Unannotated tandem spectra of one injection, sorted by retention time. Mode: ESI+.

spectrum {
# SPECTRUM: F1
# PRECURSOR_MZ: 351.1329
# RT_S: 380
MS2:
79.0575 / 3%;
81.0367 / 5%;
81.0708 / 3%;
91.0572 / 5%;
95.0889 / 3%;
105.0730 / 5%;
109.0676 / 3%;
109.1062 / 5%;
117.0750 / 2%;
119.0890 / 2%;
133.1060 / 4%;
147.1213 / 5%;
149.0661 / 4%;
151.1168 / 10%;
165.1309 / 4%;
229.0784 / 3%;
247.0947 / 5%;
277.1439 / 4%;
277.2249 / 4%;
278.0201 / 2%;
311.2010 / 9%;
329.2155 / 6%;
330.2148 / 4%;
347.2238 / 3%;
349.1589 / 2%;
349.2072 / 7%;
349.2450 / 9%;
351.1328 / 100%
}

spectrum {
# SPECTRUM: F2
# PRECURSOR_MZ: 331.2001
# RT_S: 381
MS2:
91.0575 / 3%;
105.0377 / 35%;
119.0535 / 20%;
120.0569 / 3%;
128.1094 / 3%;
149.0137 / 2%;
149.0650 / 100%;
150.0698 / 8%;
156.1432 / 2%;
163.0812 / 32%;
163.1174 / 2%;
164.0863 / 4%;
247.0928 / 2%;
311.2030 / 6%;
329.2067 / 3%;
331.1992 / 27%
}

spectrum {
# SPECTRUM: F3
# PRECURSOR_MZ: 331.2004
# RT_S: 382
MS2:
81.0713 / 2%;
91.0568 / 4%;
95.0514 / 2%;
95.0849 / 3%;
105.0372 / 37%;
105.0747 / 3%;
106.0399 / 2%;
119.0520 / 22%;
120.0567 / 3%;
128.1111 / 3%;
149.0653 / 100%;
150.0680 / 13%;
156.1440 / 4%;
163.0814 / 28%;
164.0838 / 3%;
193.1287 / 4%;
199.0726 / 2%;
215.0299 / 3%;
233.0799 / 3%;
245.0772 / 2%;
247.0931 / 3%;
311.1992 / 7%;
329.2130 / 10%;
331.1992 / 17%
}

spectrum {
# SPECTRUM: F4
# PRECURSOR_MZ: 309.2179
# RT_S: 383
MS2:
81.0367 / 3%;
93.0741 / 2%;
99.0841 / 2%;
105.0375 / 3%;
105.0713 / 2%;
123.0484 / 10%;
123.0845 / 3%;
149.0651 / 2%;
151.0825 / 2%;
165.0974 / 37%;
166.1006 / 5%;
178.1298 / 3%;
179.1134 / 9%;
180.1180 / 2%;
193.1295 / 100%;
194.1333 / 14%;
249.1949 / 3%;
263.2106 / 3%;
291.2072 / 3%;
307.2032 / 2%;
307.3218 / 5%
}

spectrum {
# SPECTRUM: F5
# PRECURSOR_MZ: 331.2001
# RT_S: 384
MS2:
95.0881 / 3%;
105.0363 / 36%;
109.1055 / 5%;
119.0550 / 4%;
119.0881 / 3%;
128.1117 / 7%;
129.1148 / 4%;
129.1509 / 3%;
133.1058 / 4%;
149.0648 / 100%;
150.0699 / 13%;
156.1429 / 7%;
157.1496 / 7%;
163.0804 / 5%;
165.1006 / 4%;
171.0441 / 3%;
193.1264 / 4%;
203.0645 / 6%;
209.0765 / 3%;
215.0315 / 2%;
217.0806 / 2%;
227.0658 / 2%;
258.1637 / 3%;
261.0891 / 3%;
311.2005 / 10%;
329.1793 / 4%;
329.2122 / 9%;
331.2008 / 53%
}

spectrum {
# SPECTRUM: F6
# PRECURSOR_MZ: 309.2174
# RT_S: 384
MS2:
79.0586 / 4%;
91.0570 / 2%;
105.0371 / 7%;
107.0882 / 3%;
109.0322 / 3%;
109.1045 / 2%;
121.1067 / 3%;
123.0485 / 14%;
125.1009 / 3%;
133.1066 / 3%;
135.0844 / 3%;
145.1077 / 2%;
163.0814 / 5%;
165.0971 / 84%;
166.1011 / 10%;
167.1047 / 3%;
179.1119 / 18%;
180.1164 / 3%;
181.1288 / 3%;
193.1296 / 100%;
194.1335 / 9%;
205.1684 / 2%;
215.0298 / 3%;
245.2006 / 3%;
263.2106 / 4%;
291.2078 / 4%;
307.1996 / 3%;
307.3230 / 4%
}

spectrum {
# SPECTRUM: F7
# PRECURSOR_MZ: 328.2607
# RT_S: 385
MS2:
72.0457 / 5%;
91.0581 / 9%;
93.0736 / 7%;
95.0864 / 7%;
98.9904 / 5%;
100.1167 / 29%;
105.0372 / 13%;
128.1120 / 87%;
128.1488 / 17%;
129.1156 / 7%;
135.0865 / 6%;
135.1179 / 5%;
145.1048 / 5%;
149.0650 / 38%;
152.0688 / 5%;
156.1444 / 100%;
157.1481 / 6%;
163.0829 / 9%;
165.0960 / 5%;
193.1288 / 6%;
205.0853 / 5%;
217.0851 / 9%;
254.2236 / 6%;
311.2017 / 9%
}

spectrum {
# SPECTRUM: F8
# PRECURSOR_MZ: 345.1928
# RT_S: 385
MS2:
93.0739 / 5%;
95.0890 / 5%;
105.0366 / 59%;
163.0818 / 68%;
164.0836 / 6%;
209.0783 / 6%;
227.0680 / 5%;
233.0626 / 14%;
255.2402 / 6%;
289.1275 / 43%;
290.1297 / 6%;
343.2368 / 5%;
345.1919 / 100%
}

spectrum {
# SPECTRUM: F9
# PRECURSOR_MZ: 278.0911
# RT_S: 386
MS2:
81.0729 / 6%;
95.0912 / 8%;
100.9940 / 6%;
105.0373 / 100%;
106.0384 / 6%;
113.0638 / 15%;
121.1073 / 6%;
131.0877 / 7%;
137.0151 / 9%;
145.0225 / 10%;
149.0651 / 16%;
154.9466 / 7%;
160.9963 / 14%;
163.0341 / 30%;
167.0911 / 5%;
179.0076 / 35%;
181.0445 / 30%;
183.0886 / 6%;
189.0535 / 6%;
197.0199 / 63%;
198.0221 / 8%;
208.1384 / 6%;
215.0305 / 55%;
231.0655 / 7%;
234.9607 / 7%;
259.0589 / 8%;
267.0617 / 13%;
273.1438 / 8%
}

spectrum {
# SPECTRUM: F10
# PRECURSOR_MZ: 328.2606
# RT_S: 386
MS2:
95.0891 / 5%;
98.9869 / 4%;
100.0821 / 4%;
100.1151 / 15%;
105.0370 / 6%;
109.1065 / 4%;
110.0994 / 7%;
111.0843 / 4%;
119.0900 / 5%;
121.1041 / 4%;
128.1113 / 100%;
128.1474 / 17%;
133.1062 / 3%;
134.1018 / 4%;
135.1214 / 4%;
149.0655 / 30%;
151.1144 / 6%;
152.0655 / 5%;
156.1449 / 96%;
157.1497 / 6%;
171.0391 / 4%;
236.2043 / 4%;
245.0748 / 5%;
311.2009 / 13%;
328.2652 / 5%
}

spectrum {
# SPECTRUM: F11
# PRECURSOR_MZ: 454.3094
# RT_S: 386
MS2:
83.0884 / 5%;
98.9878 / 6%;
105.0357 / 7%;
109.1061 / 4%;
155.0148 / 15%;
165.1351 / 5%;
173.0246 / 4%;
282.2873 / 12%;
313.2842 / 100%;
314.2893 / 26%;
317.1423 / 4%;
335.2012 / 4%;
337.2201 / 9%;
351.1981 / 14%;
353.2159 / 4%;
365.1754 / 10%;
369.1531 / 7%;
369.2087 / 16%;
387.1631 / 11%;
405.1755 / 29%;
406.1793 / 7%;
423.1871 / 17%;
429.1968 / 4%;
447.2036 / 6%;
451.2450 / 47%;
451.3243 / 5%;
452.2494 / 19%;
452.3660 / 5%
}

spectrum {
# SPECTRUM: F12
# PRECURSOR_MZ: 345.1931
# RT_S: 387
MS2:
105.0372 / 43%;
106.0396 / 3%;
119.0904 / 3%;
121.1041 / 3%;
158.9910 / 3%;
163.0818 / 36%;
164.0867 / 5%;
173.1245 / 2%;
215.0546 / 7%;
233.0641 / 18%;
235.0963 / 4%;
245.0796 / 4%;
289.1281 / 51%;
290.1336 / 6%;
299.1250 / 3%;
343.2320 / 5%;
345.1931 / 100%
}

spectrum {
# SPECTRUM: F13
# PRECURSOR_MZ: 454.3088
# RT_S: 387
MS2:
95.0887 / 8%;
98.9892 / 5%;
105.0385 / 5%;
123.0846 / 4%;
125.1004 / 4%;
147.1230 / 5%;
155.0161 / 13%;
173.0287 / 5%;
245.0813 / 4%;
263.0888 / 6%;
282.2932 / 14%;
313.2854 / 100%;
314.2906 / 25%;
335.2031 / 6%;
351.2007 / 13%;
353.2156 / 5%;
365.1743 / 4%;
369.2099 / 19%;
387.1656 / 16%;
388.1707 / 5%;
405.1763 / 32%;
406.1782 / 8%;
423.1890 / 10%;
424.1927 / 5%;
425.1776 / 4%;
447.2030 / 6%;
451.2468 / 70%;
452.2511 / 39%
}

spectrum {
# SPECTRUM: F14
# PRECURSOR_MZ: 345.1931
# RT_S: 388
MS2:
93.0709 / 5%;
105.0378 / 100%;
106.0400 / 8%;
107.0895 / 6%;
109.1050 / 8%;
133.1059 / 6%;
150.1357 / 6%;
155.0751 / 7%;
163.0816 / 61%;
164.0837 / 7%;
197.0203 / 5%;
215.0543 / 5%;
233.0621 / 6%;
235.0415 / 8%;
289.1267 / 27%;
291.1086 / 19%;
345.1906 / 65%
}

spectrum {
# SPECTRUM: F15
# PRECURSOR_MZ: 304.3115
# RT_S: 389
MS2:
91.0572 / 93%;
92.0567 / 6%;
93.0736 / 7%;
95.0880 / 8%;
98.9905 / 6%;
137.0988 / 6%;
147.1198 / 6%;
192.1468 / 7%;
199.0742 / 7%;
211.2132 / 16%;
212.2458 / 100%;
218.1282 / 6%;
243.0976 / 6%;
260.2047 / 5%;
288.2051 / 15%;
304.3120 / 75%
}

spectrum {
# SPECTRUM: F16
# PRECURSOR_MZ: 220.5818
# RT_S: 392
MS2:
77.0416 / 6%;
81.0739 / 2%;
95.0532 / 14%;
105.0381 / 67%;
106.0457 / 4%;
117.0057 / 5%;
128.9926 / 2%;
158.9732 / 3%;
160.9956 / 18%;
173.0919 / 2%;
176.9874 / 3%;
179.0090 / 40%;
182.0966 / 4%;
185.0563 / 3%;
197.0202 / 93%;
198.0231 / 5%;
202.0216 / 3%;
203.0678 / 2%;
215.0309 / 100%;
216.0346 / 7%;
217.0825 / 9%
}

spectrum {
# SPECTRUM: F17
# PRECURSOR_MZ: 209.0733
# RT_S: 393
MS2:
77.0405 / 14%;
81.0759 / 8%;
93.0755 / 6%;
95.0511 / 7%;
95.0894 / 6%;
105.0381 / 100%;
117.0071 / 6%;
149.0663 / 27%;
151.0747 / 6%;
153.0278 / 7%;
155.0413 / 7%;
160.9961 / 16%;
167.0464 / 6%;
169.0608 / 6%;
174.9923 / 8%;
179.0091 / 48%;
193.0451 / 7%;
196.9944 / 6%;
197.0197 / 54%;
199.0722 / 18%;
203.0656 / 17%
}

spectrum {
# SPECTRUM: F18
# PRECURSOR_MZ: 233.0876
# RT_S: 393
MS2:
56.9668 / 3%;
77.0408 / 7%;
95.0521 / 10%;
105.0372 / 67%;
106.0418 / 5%;
117.0044 / 4%;
160.9973 / 21%;
179.0084 / 52%;
179.1143 / 2%;
180.0119 / 4%;
197.0198 / 74%;
198.0228 / 8%;
215.0315 / 100%;
216.0353 / 10%;
217.0335 / 2%
}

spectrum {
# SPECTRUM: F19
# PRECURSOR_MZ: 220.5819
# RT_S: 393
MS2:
77.0415 / 13%;
95.0524 / 16%;
95.0904 / 2%;
96.0566 / 3%;
105.0375 / 80%;
106.0442 / 3%;
117.0042 / 5%;
128.9899 / 3%;
151.0757 / 3%;
155.0434 / 3%;
160.9980 / 22%;
169.0614 / 3%;
175.0350 / 3%;
179.0092 / 42%;
180.0119 / 5%;
181.0583 / 4%;
185.0573 / 4%;
191.0710 / 3%;
197.0207 / 70%;
198.0247 / 3%;
199.0226 / 4%;
199.0705 / 4%;
202.0237 / 3%;
203.0695 / 5%;
215.0311 / 100%;
216.0346 / 13%;
217.0371 / 4%;
217.0860 / 6%
}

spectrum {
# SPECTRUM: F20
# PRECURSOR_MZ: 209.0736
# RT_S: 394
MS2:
77.0422 / 12%;
84.9599 / 9%;
95.0524 / 22%;
95.0892 / 7%;
105.0381 / 100%;
117.0054 / 7%;
128.9910 / 8%;
137.0345 / 6%;
137.0902 / 6%;
149.0646 / 13%;
160.9975 / 7%;
165.0135 / 6%;
179.0091 / 36%;
181.0602 / 7%;
185.0525 / 11%;
189.0525 / 5%;
193.0514 / 6%;
197.0200 / 64%;
199.0723 / 8%;
203.0683 / 7%
}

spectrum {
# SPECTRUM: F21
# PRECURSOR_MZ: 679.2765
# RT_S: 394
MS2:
335.2032 / 8%;
337.1180 / 100%;
338.1213 / 22%;
339.1245 / 2%;
353.2131 / 7%;
365.1503 / 63%;
366.1534 / 16%;
659.3502 / 4%;
677.3625 / 4%
}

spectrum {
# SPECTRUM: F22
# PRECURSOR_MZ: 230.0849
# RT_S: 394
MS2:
56.9688 / 2%;
77.0413 / 6%;
95.0525 / 9%;
105.0379 / 64%;
106.0408 / 3%;
117.0062 / 3%;
160.9969 / 16%;
179.0088 / 42%;
197.0202 / 69%;
198.0240 / 2%;
215.0313 / 100%;
216.0365 / 6%
}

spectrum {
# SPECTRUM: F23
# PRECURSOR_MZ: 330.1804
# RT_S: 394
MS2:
81.0737 / 4%;
95.0529 / 4%;
95.0893 / 4%;
105.0380 / 100%;
106.0429 / 10%;
109.1040 / 4%;
147.0041 / 3%;
149.0663 / 96%;
150.0679 / 5%;
160.9966 / 9%;
163.0826 / 17%;
179.0091 / 16%;
197.0201 / 28%;
198.0227 / 5%;
199.0691 / 6%;
215.0314 / 56%;
216.0374 / 4%;
217.0820 / 8%;
231.1024 / 4%;
247.1060 / 4%;
255.0618 / 4%;
259.1321 / 5%;
265.1214 / 8%;
283.1365 / 8%;
297.1551 / 5%;
317.1906 / 5%;
328.2711 / 6%;
328.3117 / 4%
}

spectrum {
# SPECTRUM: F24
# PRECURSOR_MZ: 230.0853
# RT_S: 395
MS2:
77.0415 / 8%;
95.0521 / 12%;
105.0381 / 73%;
106.0401 / 5%;
117.0063 / 4%;
160.9982 / 23%;
179.0087 / 42%;
184.0125 / 2%;
197.0202 / 77%;
198.0239 / 3%;
215.0316 / 100%;
216.0350 / 4%
}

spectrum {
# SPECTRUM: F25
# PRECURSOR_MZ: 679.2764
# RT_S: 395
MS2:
335.2024 / 3%;
337.1182 / 100%;
338.1214 / 22%;
339.1246 / 2%;
365.1504 / 61%;
366.1536 / 14%;
676.4289 / 2%
}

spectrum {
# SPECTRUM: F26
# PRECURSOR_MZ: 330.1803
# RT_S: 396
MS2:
95.0528 / 8%;
95.0879 / 6%;
105.0378 / 51%;
106.0409 / 4%;
133.1062 / 3%;
149.0657 / 100%;
150.0693 / 7%;
154.9386 / 3%;
163.0834 / 6%;
179.0086 / 6%;
197.0197 / 11%;
215.0318 / 22%;
216.0346 / 4%;
217.0826 / 6%;
229.0872 / 3%;
245.0806 / 4%
}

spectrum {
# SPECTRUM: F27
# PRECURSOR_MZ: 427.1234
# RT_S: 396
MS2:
95.0514 / 7%;
105.0371 / 63%;
106.0417 / 7%;
109.1059 / 6%;
160.9986 / 12%;
163.0820 / 50%;
179.0100 / 19%;
197.0205 / 36%;
215.0309 / 61%;
216.0348 / 7%;
255.0651 / 6%;
283.0608 / 5%;
322.3227 / 100%;
323.3261 / 19%;
324.3251 / 5%;
337.2162 / 8%;
345.2070 / 5%;
355.2311 / 8%;
365.1501 / 47%;
366.1537 / 6%;
373.2437 / 5%;
399.1327 / 10%;
401.1844 / 13%;
419.1926 / 19%;
420.2023 / 9%;
425.2289 / 7%;
425.3009 / 5%;
427.1243 / 40%
}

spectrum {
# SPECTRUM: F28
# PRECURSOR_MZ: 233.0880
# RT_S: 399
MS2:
77.0429 / 7%;
95.0523 / 5%;
105.0380 / 64%;
106.0406 / 8%;
117.0048 / 4%;
139.0019 / 3%;
147.9881 / 3%;
155.0448 / 3%;
160.9989 / 21%;
173.1272 / 3%;
179.0084 / 45%;
180.0151 / 9%;
189.0558 / 3%;
197.0204 / 74%;
198.0247 / 7%;
201.0124 / 4%;
213.0883 / 6%;
215.0309 / 100%;
216.0345 / 5%;
217.0290 / 3%;
217.0904 / 4%;
231.1029 / 5%
}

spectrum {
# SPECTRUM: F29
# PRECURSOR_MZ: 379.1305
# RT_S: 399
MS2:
105.0377 / 89%;
106.0402 / 8%;
116.9908 / 3%;
150.0695 / 4%;
163.0823 / 100%;
164.0883 / 9%;
217.0822 / 4%;
245.0763 / 3%;
263.0909 / 3%;
317.1504 / 3%;
319.2091 / 10%;
329.1783 / 3%;
335.1553 / 4%;
335.2047 / 7%;
337.2183 / 42%;
338.2231 / 8%;
339.2003 / 3%;
351.1996 / 3%;
353.2104 / 3%;
355.2269 / 10%;
369.2127 / 4%;
377.2444 / 10%;
377.2831 / 5%
}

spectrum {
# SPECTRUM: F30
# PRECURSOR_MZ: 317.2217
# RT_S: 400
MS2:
105.0376 / 41%;
106.0407 / 3%;
149.0660 / 100%;
150.0692 / 7%;
215.0320 / 3%;
317.2216 / 5%
}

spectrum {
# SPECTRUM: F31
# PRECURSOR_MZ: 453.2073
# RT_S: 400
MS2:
89.0640 / 4%;
105.0374 / 4%;
107.0742 / 1%;
111.0482 / 3%;
145.1290 / 3%;
154.9407 / 1%;
155.0769 / 13%;
156.0826 / 1%;
157.0923 / 2%;
163.0840 / 3%;
163.1401 / 3%;
173.0885 / 1%;
197.0221 / 2%;
215.0320 / 2%;
217.1149 / 2%;
282.1892 / 1%;
295.0914 / 1%;
313.1768 / 2%;
317.2061 / 2%;
331.1648 / 16%;
332.1695 / 2%;
335.2332 / 1%;
337.2190 / 5%;
355.2390 / 2%;
371.1756 / 1%;
450.3105 / 2%;
451.3159 / 3%;
453.2070 / 100%
}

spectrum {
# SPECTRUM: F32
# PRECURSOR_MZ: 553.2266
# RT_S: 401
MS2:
105.0373 / 13%;
149.0661 / 100%;
150.0694 / 10%;
163.0828 / 5%;
193.0944 / 7%;
333.1089 / 17%;
334.1116 / 3%;
337.2166 / 3%;
431.1851 / 2%;
553.2273 / 93%
}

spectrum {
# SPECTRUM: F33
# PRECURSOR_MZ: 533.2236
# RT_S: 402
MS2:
105.0379 / 90%;
106.0414 / 8%;
163.0826 / 100%;
164.0863 / 11%;
179.0094 / 6%;
197.0212 / 9%;
209.0739 / 4%;
215.0324 / 12%;
240.1024 / 4%;
295.0973 / 3%;
301.1225 / 31%;
302.1247 / 3%;
313.1084 / 3%;
319.0616 / 3%;
341.0854 / 4%;
359.0964 / 4%;
362.1437 / 86%;
363.1458 / 11%;
381.1172 / 14%;
382.1212 / 3%;
399.1292 / 48%;
400.1327 / 10%;
503.1589 / 90%;
504.1622 / 29%;
505.1647 / 6%;
521.1700 / 29%;
522.1733 / 11%;
531.3773 / 5%
}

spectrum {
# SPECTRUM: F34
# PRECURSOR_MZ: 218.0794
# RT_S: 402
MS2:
77.0418 / 11%;
95.0524 / 18%;
96.0618 / 4%;
105.0381 / 98%;
106.0421 / 5%;
117.0055 / 5%;
150.9912 / 14%;
160.9988 / 20%;
163.0832 / 5%;
169.0014 / 8%;
179.0104 / 48%;
180.0157 / 6%;
181.0090 / 4%;
189.0551 / 5%;
197.0213 / 74%;
198.0232 / 4%;
215.0320 / 100%;
216.0387 / 6%
}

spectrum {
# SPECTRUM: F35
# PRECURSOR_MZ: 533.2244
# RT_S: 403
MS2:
105.0381 / 95%;
106.0415 / 8%;
163.0830 / 100%;
164.0864 / 13%;
179.0105 / 6%;
197.0216 / 8%;
209.0746 / 4%;
215.0323 / 14%;
240.1022 / 4%;
249.1083 / 3%;
295.0983 / 3%;
301.1233 / 31%;
313.1098 / 3%;
319.0633 / 4%;
341.0851 / 3%;
359.0960 / 4%;
362.1443 / 90%;
363.1473 / 12%;
381.1177 / 15%;
382.1215 / 3%;
399.1292 / 50%;
400.1329 / 11%;
503.1599 / 96%;
504.1626 / 31%;
505.1635 / 6%;
521.1711 / 31%;
522.1750 / 10%;
531.3830 / 3%
}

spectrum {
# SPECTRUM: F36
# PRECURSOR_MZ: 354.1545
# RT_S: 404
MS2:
77.0426 / 3%;
95.0533 / 4%;
105.0378 / 100%;
106.0420 / 8%;
151.1204 / 2%;
163.0833 / 32%;
164.0875 / 3%;
181.0462 / 3%;
197.0239 / 2%;
199.0536 / 10%;
200.0564 / 3%;
215.0319 / 3%;
239.0860 / 3%;
303.0835 / 4%;
337.2218 / 2%;
343.1185 / 3%
}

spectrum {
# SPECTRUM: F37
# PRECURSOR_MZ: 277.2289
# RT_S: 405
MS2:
79.0586 / 16%;
81.0371 / 15%;
81.0741 / 19%;
91.0582 / 10%;
93.0739 / 14%;
95.0527 / 15%;
95.0885 / 14%;
105.0422 / 8%;
105.0732 / 9%;
107.0896 / 12%;
109.0724 / 9%;
109.1060 / 8%;
119.0937 / 14%;
129.0773 / 6%;
133.1078 / 12%;
135.1226 / 8%;
137.1025 / 6%;
147.1248 / 12%;
151.1183 / 13%;
160.9994 / 19%;
165.1357 / 9%;
179.0091 / 51%;
197.0214 / 84%;
198.0235 / 8%;
215.0322 / 100%;
216.0390 / 7%;
273.1518 / 7%;
277.2321 / 12%
}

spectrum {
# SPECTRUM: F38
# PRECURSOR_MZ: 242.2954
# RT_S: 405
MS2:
77.0403 / 4%;
95.0526 / 8%;
98.9894 / 3%;
105.0386 / 74%;
106.0426 / 7%;
115.0145 / 2%;
117.0053 / 6%;
150.9931 / 6%;
160.9996 / 16%;
163.0839 / 4%;
179.0107 / 37%;
180.0127 / 3%;
191.0681 / 3%;
197.0212 / 80%;
198.0258 / 4%;
199.0181 / 3%;
201.0170 / 3%;
212.9947 / 2%;
215.0330 / 100%;
216.0387 / 4%;
219.0250 / 3%;
233.0444 / 6%;
239.0458 / 5%;
242.2959 / 5%
}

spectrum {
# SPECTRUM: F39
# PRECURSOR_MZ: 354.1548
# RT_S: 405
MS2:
95.0522 / 8%;
105.0379 / 100%;
106.0412 / 6%;
163.0835 / 34%;
164.0874 / 3%;
181.0438 / 4%;
199.0549 / 6%;
303.0904 / 3%;
337.2256 / 2%;
343.1181 / 3%
}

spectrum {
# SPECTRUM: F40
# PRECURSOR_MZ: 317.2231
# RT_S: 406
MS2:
105.0379 / 50%;
106.0422 / 4%;
149.0670 / 100%;
150.0701 / 11%;
215.0296 / 3%;
273.1485 / 2%;
317.2234 / 6%
}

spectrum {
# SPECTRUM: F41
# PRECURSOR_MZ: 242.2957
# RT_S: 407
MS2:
71.0883 / 3%;
77.0431 / 3%;
95.0524 / 8%;
98.9914 / 5%;
105.0383 / 81%;
106.0405 / 5%;
117.0047 / 5%;
150.9928 / 2%;
160.9989 / 18%;
163.0826 / 6%;
169.0047 / 2%;
179.0105 / 43%;
180.0137 / 4%;
197.0210 / 77%;
198.0269 / 7%;
201.0123 / 3%;
212.9969 / 3%;
215.0334 / 100%;
216.0340 / 10%;
221.0338 / 2%;
233.0416 / 2%;
239.0441 / 5%;
242.2972 / 13%
}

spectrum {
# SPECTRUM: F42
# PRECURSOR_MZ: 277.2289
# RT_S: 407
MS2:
67.0551 / 5%;
69.0718 / 5%;
79.0572 / 14%;
81.0382 / 8%;
81.0736 / 21%;
91.0573 / 6%;
93.0742 / 19%;
95.0527 / 11%;
95.0892 / 10%;
105.0377 / 5%;
105.0749 / 10%;
107.0899 / 6%;
119.0906 / 12%;
121.1036 / 5%;
147.1229 / 12%;
151.1177 / 7%;
160.9993 / 19%;
165.1343 / 12%;
179.0102 / 33%;
180.0109 / 5%;
197.0211 / 81%;
198.0273 / 7%;
215.0326 / 100%;
216.0358 / 9%;
229.0829 / 7%;
233.0429 / 13%;
273.1491 / 17%;
277.2289 / 9%
}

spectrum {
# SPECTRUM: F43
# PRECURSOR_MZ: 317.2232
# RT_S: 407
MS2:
105.0379 / 37%;
149.0661 / 100%;
150.0708 / 5%;
215.0294 / 2%;
273.1497 / 2%;
317.2244 / 9%
}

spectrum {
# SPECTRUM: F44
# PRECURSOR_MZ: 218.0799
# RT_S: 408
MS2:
77.0419 / 14%;
95.0529 / 15%;
105.0381 / 94%;
106.0396 / 7%;
117.0065 / 6%;
128.9922 / 5%;
150.9918 / 10%;
155.0472 / 4%;
160.9978 / 24%;
169.0014 / 5%;
179.0099 / 37%;
180.0122 / 7%;
183.0393 / 4%;
197.0213 / 58%;
203.0665 / 4%;
213.0935 / 6%;
215.0332 / 100%
}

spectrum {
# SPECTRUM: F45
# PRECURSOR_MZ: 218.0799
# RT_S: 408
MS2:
77.0413 / 15%;
95.0539 / 11%;
105.0377 / 95%;
117.0048 / 6%;
150.9914 / 7%;
160.9991 / 19%;
167.0441 / 5%;
171.0435 / 6%;
179.0096 / 47%;
185.0609 / 4%;
189.0529 / 5%;
197.0206 / 55%;
203.0651 / 7%;
207.0671 / 5%;
215.0321 / 100%
}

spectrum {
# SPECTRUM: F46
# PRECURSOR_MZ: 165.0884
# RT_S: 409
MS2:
77.0419 / 24%;
84.9639 / 2%;
95.0533 / 34%;
96.0572 / 4%;
105.0404 / 100%;
106.0425 / 10%
}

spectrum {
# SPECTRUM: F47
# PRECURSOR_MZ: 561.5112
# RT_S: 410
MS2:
81.0732 / 4%;
89.0632 / 6%;
95.0895 / 8%;
109.1057 / 7%;
121.0696 / 5%;
133.0920 / 10%;
135.1227 / 4%;
144.0840 / 4%;
151.1550 / 4%;
177.1207 / 6%;
247.2164 / 6%;
293.2591 / 7%;
307.2757 / 9%;
321.2931 / 8%;
391.3724 / 4%;
405.3910 / 7%;
407.2211 / 6%;
419.4054 / 9%;
420.4107 / 4%;
431.3719 / 4%;
449.3828 / 7%;
451.2495 / 5%;
463.3970 / 7%;
495.2751 / 5%;
543.5000 / 12%;
544.5040 / 5%;
559.4050 / 20%;
561.5115 / 100%
}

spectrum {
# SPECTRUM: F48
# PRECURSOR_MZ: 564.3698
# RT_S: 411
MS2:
89.0639 / 9%;
95.0897 / 5%;
109.1058 / 4%;
121.0703 / 5%;
133.0921 / 14%;
135.1228 / 4%;
144.0837 / 8%;
166.0989 / 4%;
177.1204 / 7%;
247.2177 / 8%;
291.2452 / 4%;
293.2609 / 5%;
307.2779 / 7%;
321.2926 / 5%;
363.1935 / 3%;
405.3925 / 6%;
407.2231 / 8%;
419.4087 / 7%;
449.3835 / 5%;
451.2520 / 9%;
463.3979 / 5%;
495.2800 / 6%;
543.5031 / 8%;
544.5046 / 4%;
561.4231 / 100%;
561.5129 / 66%;
562.4263 / 36%;
562.5164 / 32%
}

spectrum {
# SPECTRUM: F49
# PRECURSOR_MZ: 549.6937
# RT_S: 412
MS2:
89.0642 / 75%;
121.0695 / 46%;
133.0920 / 100%;
144.0842 / 53%;
147.0868 / 20%;
165.0986 / 22%;
166.0992 / 31%;
177.1208 / 64%;
221.1510 / 22%;
247.2174 / 73%;
291.2462 / 36%;
363.1931 / 28%;
407.2239 / 65%;
451.2522 / 75%;
452.2570 / 24%;
495.2780 / 57%;
539.3060 / 22%;
546.3940 / 38%;
547.3511 / 48%;
547.4009 / 89%
}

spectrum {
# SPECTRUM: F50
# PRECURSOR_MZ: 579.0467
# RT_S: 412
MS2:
89.0638 / 57%;
121.0707 / 36%;
133.0919 / 100%;
144.0839 / 52%;
147.0875 / 18%;
165.0991 / 19%;
166.0983 / 36%;
177.1206 / 57%;
188.1118 / 19%;
210.1291 / 18%;
221.1482 / 23%;
247.2175 / 60%;
291.2445 / 33%;
337.2210 / 20%;
363.1945 / 24%;
407.2220 / 58%;
451.2511 / 60%;
452.2554 / 17%;
495.2794 / 39%;
577.3673 / 24%;
577.3932 / 28%
}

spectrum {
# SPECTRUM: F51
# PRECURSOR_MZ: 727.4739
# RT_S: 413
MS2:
85.1062 / 1%;
89.0642 / 4%;
121.0711 / 1%;
133.0931 / 8%;
144.0850 / 4%;
147.0888 / 1%;
165.1011 / 1%;
166.0993 / 3%;
177.1222 / 4%;
188.1136 / 2%;
210.1290 / 1%;
221.1506 / 1%;
232.1451 / 1%;
247.2187 / 5%;
248.2240 / 1%;
291.2484 / 4%;
292.2513 / 1%;
363.1959 / 1%;
407.2252 / 3%;
408.2303 / 1%;
451.2531 / 3%;
452.2591 / 1%;
495.2844 / 2%;
539.3116 / 1%;
724.4636 / 4%;
724.9741 / 4%;
725.4843 / 2%;
727.4736 / 100%
}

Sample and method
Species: Homo sapiens
Instrument: impact
Preparation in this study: C18 reversed-phase UHPLC on a Bruker Maxis Impact, positive polarity LC-MS/MS. Solvent blanks, standard mixes and swab blanks run alongside samples.
Material: Stool
Method: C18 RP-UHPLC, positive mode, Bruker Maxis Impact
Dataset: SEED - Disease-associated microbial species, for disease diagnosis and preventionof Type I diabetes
